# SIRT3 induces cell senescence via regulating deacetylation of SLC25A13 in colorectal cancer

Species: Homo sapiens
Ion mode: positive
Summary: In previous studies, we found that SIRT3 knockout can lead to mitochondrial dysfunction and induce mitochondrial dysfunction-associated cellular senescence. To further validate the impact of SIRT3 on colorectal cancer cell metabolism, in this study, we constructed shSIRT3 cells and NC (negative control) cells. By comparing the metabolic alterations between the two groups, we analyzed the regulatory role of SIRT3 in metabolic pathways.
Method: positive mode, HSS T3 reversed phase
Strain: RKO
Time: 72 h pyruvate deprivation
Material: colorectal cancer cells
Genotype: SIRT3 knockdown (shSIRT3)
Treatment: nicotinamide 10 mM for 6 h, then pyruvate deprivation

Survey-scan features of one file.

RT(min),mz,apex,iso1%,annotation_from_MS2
10.65,111.020,1.8e7,-,
10.68,330.204,7.7e6,37,
10.69,302.304,3.2e8,19,
10.74,258.278,3.3e7,17,
10.74,318.299,1.9e7,22,
10.82,163.038,8.2e6,10,
10.85,300.288,3.5e7,19,
10.85,282.278,1.3e7,20,
10.93,83.061,2.4e7,-,
10.95,186.090,5.7e6,15,
10.96,304.298,1.5e8,23,C21H38N [M]+
10.96,84.081,2.9e7,-,C5H10N+
10.96,83.061,2.4e7,-,
11.00,187.125,7.4e7,10,
11.00,199.180,3.2e7,11,C11H23N2O+
11.00,203.120,1.2e7,9,
11.01,149.023,1.8e7,8,
11.01,223.095,6.8e6,12,
11.03,228.195,4.8e7,14,C13H26NO2+
11.03,250.176,5.7e6,15,
11.04,112.018,8.1e6,-,
11.07,260.166,6.2e6,15,
11.09,139.987,6.3e6,5,
11.10,330.335,9.3e7,21,C20H44NO2+
11.13,111.020,2.1e7,-,
11.15,286.309,8.0e6,19,
11.20,356.350,3.9e7,24,
11.26,255.158,9.6e6,16,C14H23O4+
11.29,332.329,6.0e7,24,C23H42N [M]+
11.29,225.195,3.9e7,13,C13H24N2O [M+H]+
11.32,158.153,5.4e6,9,C9H20NO+
11.33,83.061,2.9e7,-,
11.38,297.132,1.0e7,18,C15H21O6+
11.40,83.061,3.2e7,-,
11.43,358.366,2.5e7,22,
11.51,468.306,3.4e7,24,C22H47NO7P+
11.52,500.275,6.3e6,31,LPE 20:5; C25H42NO7P [M+H]+
11.54,84.081,2.5e7,-,C5H10N+
11.55,327.006,2.4e7,9,
11.55,98.984,7.7e6,-,
11.55,331.000,6.8e6,11,
11.55,122.096,6.0e6,-,C8H12N+
11.57,147.091,1.8e7,-,C9H11N2+
11.57,426.259,6.6e6,21,
11.60,524.369,2.8e7,28,LPC 18:0; C26H54NO7P [M+H]+
11.61,421.315,6.6e7,24,
11.61,398.239,3.9e7,23,
11.61,773.489,9.3e6,46,
11.63,376.257,1.8e8,22,
11.63,393.284,8.1e7,22,
11.64,468.306,1.9e8,24,LPC 14:0; C22H46NO7P [M+H]+
11.64,452.275,3.3e7,23,LPE 16:1; C21H42NO7P [M+H]+
11.66,415.209,1.4e8,26,
11.66,84.081,2.8e7,-,C5H10N+
11.66,540.423,1.1e7,31,
11.67,83.061,3.8e7,-,
11.67,432.236,3.6e7,28,
11.67,460.267,3.1e7,28,C26H38NO6+
11.67,437.191,1.9e7,28,
11.67,119.085,1.1e7,9,
11.67,453.165,5.7e6,27,
11.71,215.157,2.1e7,13,
11.77,452.275,6.5e7,24,LPE 16:1; C21H42NO7P [M+H]+
11.86,494.322,2.4e8,26,
11.86,516.304,1.2e7,26,
11.86,550.384,5.8e6,-,LPC 20:1; C28H56NO7P [M+H]+
11.88,503.294,1.1e7,18,
11.89,478.290,1.7e7,24,
11.91,482.322,1.0e7,25,
11.91,243.254,8.1e6,30,
11.92,526.290,2.4e7,32,
11.98,502.290,4.2e7,27,
12.00,520.337,2.1e7,32,LPC 18:2; C26H50NO7P [M+H]+
12.01,478.290,3.1e7,26,
12.01,528.306,9.4e6,30,LPE 22:5; C27H46NO7P [M+H]+
12.01,568.337,9.2e6,32,LPC 22:6; C30H50NO7P [M+H]+
12.01,568.454,8.0e6,38,
12.04,147.091,3.3e7,-,C9H11N2+
12.06,174.127,1.3e7,12,
12.07,110.020,1.9e7,-,
12.09,544.337,1.1e7,31,LPC 20:4; C28H50NO7P [M+H]+
12.10,482.322,1.6e7,25,
12.14,288.198,1.9e7,16,
12.14,111.020,1.4e7,-,
12.14,466.290,9.7e6,22,
12.14,504.306,6.1e6,-,
12.14,675.540,6.0e6,44,SM 32:1;O2; C37H75N2O6P [M+H]+
12.14,112.018,5.6e6,-,
12.16,147.091,8.2e7,-,C9H11N2+
12.16,520.337,4.0e7,30,LPC 18:2; C26H50NO7P [M+H]+
12.16,734.565,2.9e7,-,
12.16,701.555,1.8e7,41,SM 34:2;O2; C39H77N2O6P [M+H]+
12.16,788.603,9.9e6,23,
12.16,508.337,8.7e6,32,
12.16,746.564,8.2e6,-,
12.16,730.534,8.0e6,-,PC 32:2; C40H76NO8P [M+H]+
12.16,706.534,8.0e6,50,PC 30:0; C38H76NO8P [M+H]+
12.16,352.289,7.3e6,54,
12.16,351.281,7.2e6,-,
12.16,768.548,6.1e6,47,
12.17,703.571,2.4e7,43,
12.17,759.568,9.8e6,-,
12.17,719.573,7.9e6,29,
12.17,744.585,6.7e6,-,
12.17,719.537,5.5e6,49,
12.19,200.200,2.2e7,11,
12.19,454.290,1.3e7,24,LPE 16:0; C21H44NO7P [M+H]+
12.22,760.581,1.8e8,48,PC 34:1; C42H82NO8P [M+H]+
12.22,786.596,7.1e7,51,PC 36:2; C44H84NO8P [M+H]+
12.22,732.550,3.2e7,48,
12.22,758.565,2.0e7,-,PC 34:2; C42H80NO8P [M+H]+
12.22,718.570,1.7e7,-,PC O-32:1; C40H80NO7P [M+H]+
12.22,343.284,1.7e7,43,
12.22,744.549,1.4e7,46,
12.22,735.569,1.3e7,-,
12.22,718.534,1.3e7,-,
12.22,342.276,1.1e7,48,
12.22,806.564,7.8e6,55,PC 38:6; C46H80NO8P [M+H]+
12.22,84.508,7.0e6,-,
12.22,437.371,6.4e6,31,
12.22,780.549,5.7e6,53,
12.23,754.533,6.2e6,47,
12.25,391.282,1.4e7,27,
12.25,784.580,6.7e6,-,
12.25,748.521,5.6e6,52,
12.26,504.306,7.1e6,31,LPE 20:3; C25H46NO7P [M+H]+
12.27,147.091,9.9e7,-,C9H11N2+
12.30,148.086,1.1e7,10,
12.32,148.094,1.0e7,5,
12.32,136.111,7.4e6,-,C9H14N+
12.35,214.215,6.1e6,13,
12.38,454.290,2.9e7,24,LPE 16:0; C21H44NO7P [M+H]+
12.39,148.086,1.1e7,-,
12.41,147.091,1.0e8,-,C9H11N2+
12.42,480.306,3.3e7,25,LPE 18:1; C23H46NO7P [M+H]+
12.42,399.248,1.0e7,20,C18H39O7P [M+H]+
12.45,108.081,9.4e6,-,C7H10N+
12.50,279.158,7.8e7,17,
12.50,149.023,6.5e7,9,
12.50,190.049,9.6e6,13,
12.50,496.337,6.9e6,30,LPC 16:0; C24H50NO7P [M+H]+
12.50,294.150,6.5e6,-,
12.50,205.085,6.4e6,-,
12.57,226.158,1.3e8,18,C16H20N+
12.57,122.096,2.8e7,9,C8H12N+
12.57,108.081,1.1e7,-,C7H10N+
12.62,108.081,1.0e7,-,C7H10N+
12.62,298.309,6.4e6,19,C19H40NO+
12.64,136.111,9.2e6,11,C9H14N+
12.67,228.231,6.5e6,17,C14H29NO [M+H]+
12.68,110.020,7.7e7,-,
12.68,154.989,1.2e7,4,
12.68,98.512,1.0e7,-,
12.68,182.984,9.9e6,5,
12.68,205.016,9.0e6,7,
12.68,89.507,6.5e6,-,
12.68,110.522,6.3e6,-,
12.71,782.563,1.1e7,-,C42H82NNaO8P+
12.71,326.340,6.0e6,24,
12.95,280.262,1.3e7,17,
12.96,124.087,1.2e8,7,
12.96,108.081,9.4e6,-,C7H10N+
12.96,148.086,8.6e6,-,
12.96,340.356,5.8e6,23,
12.98,336.324,4.6e7,23,
13.00,329.246,8.3e6,25,
13.00,376.316,7.8e6,23,
13.00,372.291,5.9e6,23,C21H42NO2S+
13.01,136.111,8.2e6,-,C9H14N+
13.03,366.371,8.8e6,24,
13.07,136.111,7.5e6,-,C9H14N+
13.09,517.369,6.0e6,27,
13.09,512.413,5.5e6,25,
13.11,338.340,8.5e8,23,
13.11,429.316,8.9e6,26,
13.11,321.313,7.9e6,27,C22H41O+
13.11,473.342,7.9e6,25,
13.14,300.288,5.7e6,22,
13.19,305.246,1.1e7,22,
13.22,782.563,4.3e7,45,C42H82NNaO8P+
13.22,808.578,1.9e7,45,
13.22,754.532,9.5e6,46,
13.22,756.547,6.8e6,47,
13.22,780.547,5.8e6,52,C42H80NNaO8P+
13.25,326.304,1.3e7,22,
13.25,316.229,8.9e6,17,C17H34NO2S+
13.26,481.311,5.8e6,27,
13.26,125.090,5.6e6,4,
13.28,144.982,8.9e6,-,
13.29,282.220,9.5e6,21,
13.40,256.262,3.3e7,17,
13.40,148.086,9.4e6,-,
13.42,282.220,5.3e7,21,C20H28N+
13.44,147.091,1.0e8,-,C9H11N2+
13.44,354.335,5.6e6,22,C22H44NO2+
13.45,108.081,8.7e6,-,C7H10N+
13.47,496.337,2.0e7,28,LPC 16:0; C24H50NO7P [M+H]+
13.47,118.086,1.3e7,-,
13.47,224.127,1.0e7,-,C12H18NO3+
13.47,703.571,6.4e6,45,
